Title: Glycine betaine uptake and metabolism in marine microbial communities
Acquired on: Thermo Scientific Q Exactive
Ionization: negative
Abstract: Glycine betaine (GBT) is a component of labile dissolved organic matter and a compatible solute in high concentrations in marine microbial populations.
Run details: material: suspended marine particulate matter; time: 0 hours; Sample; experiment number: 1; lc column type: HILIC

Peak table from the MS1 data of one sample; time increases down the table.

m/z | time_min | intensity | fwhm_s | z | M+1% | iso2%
60.9744 | 3.55 | 1.6e5 | 12 | - | - | -
227.8607 | 3.57 | 1.9e5 | 17 | - | - | -
130.0399 | 3.60 | 4.9e5 | 6 | - | - | -
120.0555 | 3.62 | 6.1e5 | 8 | - | - | -
171.0666 | 3.62 | 4.4e5 | 9 | - | - | -
227.8562 | 3.62 | 2.3e5 | 18 | - | - | -
154.0865 | 3.62 | 1.3e5 | 26 | - | - | -
188.9386 | 3.65 | 1.5e5 | 32 | - | - | -
100.0392 | 3.66 | 1.8e5 | 29 | - | - | -
87.0075 | 3.66 | 1.5e5 | 44 | - | - | -
60.9673 | 3.69 | 3.6e5 | 8 | - | - | -
102.0548 | 3.69 | 1.7e5 | 10 | - | - | -
122.9663 | 3.71 | 1.3e5 | 42 | - | - | -
137.0346 | 3.73 | 3.0e5 | 39 | - | - | -
93.0446 | 3.73 | 1.6e5 | 10 | - | - | -
63.9994 | 3.74 | 1.9e5 | 16 | - | - | -
325.1843 | 3.74 | 1.8e5 | 45 | - | - | -
311.1687 | 3.76 | 1.6e5 | 47 | - | - | -
336.3273 | 3.76 | 1.3e5 | 29 | - | - | -
214.0798 | 3.77 | 2.2e5 | 64 | - | - | -
61.0173 | 3.79 | 9.4e5 | 9 | - | - | -
227.8588 | 3.82 | 2.1e5 | 22 | - | - | -
130.0399 | 3.83 | 1.1e6 | 5 | - | - | -
105.0446 | 3.83 | 9.9e5 | 5 | - | - | -
145.0509 | 3.83 | 9.7e5 | 6 | - | - | -
171.0666 | 3.83 | 8.6e5 | 6 | - | - | -
131.0352 | 3.83 | 7.9e5 | 7 | - | - | -
121.0507 | 3.83 | 7.9e5 | 6 | - | - | -
157.0510 | 3.83 | 7.7e5 | 7 | - | - | -
118.0398 | 3.83 | 7.7e5 | 6 | - | - | -
133.0508 | 3.83 | 7.6e5 | 5 | - | - | -
147.0666 | 3.83 | 6.5e5 | 7 | - | - | -
163.0615 | 3.83 | 6.1e5 | 6 | - | - | -
60.8694 | 3.83 | 6.1e5 | 15 | - | - | -
159.0667 | 3.83 | 5.8e5 | 7 | - | - | -
148.0505 | 3.83 | 5.6e5 | 6 | - | - | -
136.0505 | 3.83 | 5.5e5 | 7 | - | - | -
150.0663 | 3.83 | 4.8e5 | 4 | - | - | -
134.0349 | 3.83 | 4.7e5 | 7 | - | - | -
175.0618 | 3.83 | 4.5e5 | 7 | - | - | -
239.1063 | 3.83 | 1.3e5 | 18 | - | - | -
89.0231 | 3.83 | 8.0e4 | 6 | - | - | -
560.8755 | 3.85 | 1.3e5 | 25 | - | - | -
172.9571 | 3.87 | 1.5e5 | 23 | - | - | -
102.0548 | 3.88 | 1.3e5 | 11 | - | - | -
61.0270 | 3.91 | 3.4e5 | 13 | - | - | -
80.0105 | 3.91 | 2.7e5 | 35 | - | - | -
60.8694 | 3.93 | 5.8e5 | 6 | - | - | -
96.9762 | 3.93 | 1.4e5 | 18 | - | - | -
227.8531 | 3.94 | 2.4e5 | 18 | - | - | -
154.0864 | 3.94 | 1.6e5 | 80 | - | - | -
131.0700 | 3.94 | 7.0e4 | 5 | - | - | -
91.0289 | 4.01 | 9.4e5 | 6 | - | - | -
61.1146 | 4.01 | 7.9e5 | 10 | - | - | -
92.0241 | 4.01 | 7.0e5 | 5 | - | - | -
65.0133 | 4.01 | 6.5e5 | 7 | - | - | -
163.0616 | 4.01 | 5.0e5 | 5 | - | - | -
133.0508 | 4.01 | 3.9e5 | 12 | - | - | -
110.0348 | 4.01 | 3.8e5 | 5 | - | - | -
96.0555 | 4.01 | 2.2e5 | 6 | - | - | -
227.2012 | 4.04 | 1.8e5 | 38 | - | - | -
88.0027 | 4.05 | 1.5e5 | 75 | - | - | -
60.9789 | 4.07 | 2.4e5 | 17 | - | - | -
146.9649 | 4.08 | 9.3e5 | 25 | - | - | -
61.9911 | 4.08 | 2.4e5 | 13 | - | - | -
130.0399 | 4.10 | 6.8e5 | 5 | - | - | -
120.0555 | 4.10 | 6.4e5 | 6 | - | - | -
131.0352 | 4.10 | 6.1e5 | 4 | - | - | -
121.0508 | 4.10 | 6.0e5 | 5 | - | - | -
107.0432 | 4.10 | 5.0e5 | 9 | - | - | -
171.0667 | 4.10 | 4.1e5 | 7 | - | - | -
157.0509 | 4.10 | 3.9e5 | 13 | - | - | -
118.0399 | 4.10 | 3.9e5 | 15 | - | - | -
144.0556 | 4.10 | 3.7e5 | 4 | - | - | -
159.0667 | 4.10 | 3.4e5 | 7 | - | - | -
198.0778 | 4.10 | 3.2e5 | 7 | - | - | -
147.0665 | 4.10 | 2.7e5 | 14 | - | - | -
119.0603 | 4.10 | 2.4e5 | 8 | - | - | -
146.0713 | 4.10 | 2.3e5 | 4 | - | - | -
107.0238 | 4.10 | 1.9e5 | 10 | - | - | -
209.9484 | 4.11 | 9.5e5 | 8 | 1 | 17 | -
114.9350 | 4.11 | 6.4e5 | 7 | - | - | -
92.0493 | 4.11 | 1.7e5 | 15 | - | - | -
145.0509 | 4.13 | 8.9e5 | 6 | - | - | -
82.0398 | 4.13 | 8.7e5 | 4 | - | - | -
92.0241 | 4.13 | 7.2e5 | 4 | - | - | -
82.0285 | 4.13 | 5.1e5 | 4 | - | - | -
68.0129 | 4.13 | 4.9e5 | 10 | - | - | -
81.0445 | 4.13 | 4.2e5 | 7 | - | - | -
134.0348 | 4.13 | 4.1e5 | 7 | - | - | -
111.0552 | 4.13 | 4.0e5 | 4 | - | - | -
138.0661 | 4.13 | 4.0e5 | 6 | - | - | -
65.9971 | 4.13 | 3.4e5 | 7 | - | - | -
186.0778 | 4.13 | 3.3e5 | 7 | - | - | -
110.0347 | 4.13 | 3.0e5 | 7 | - | - | -
124.0504 | 4.13 | 2.9e5 | 16 | - | - | -
74.0234 | 4.13 | 1.4e5 | 14 | - | - | -
61.0165 | 4.18 | 1.1e6 | 13 | - | - | -
60.8695 | 4.18 | 6.3e5 | 7 | - | - | -
115.0389 | 4.18 | 2.8e5 | 37 | - | - | -
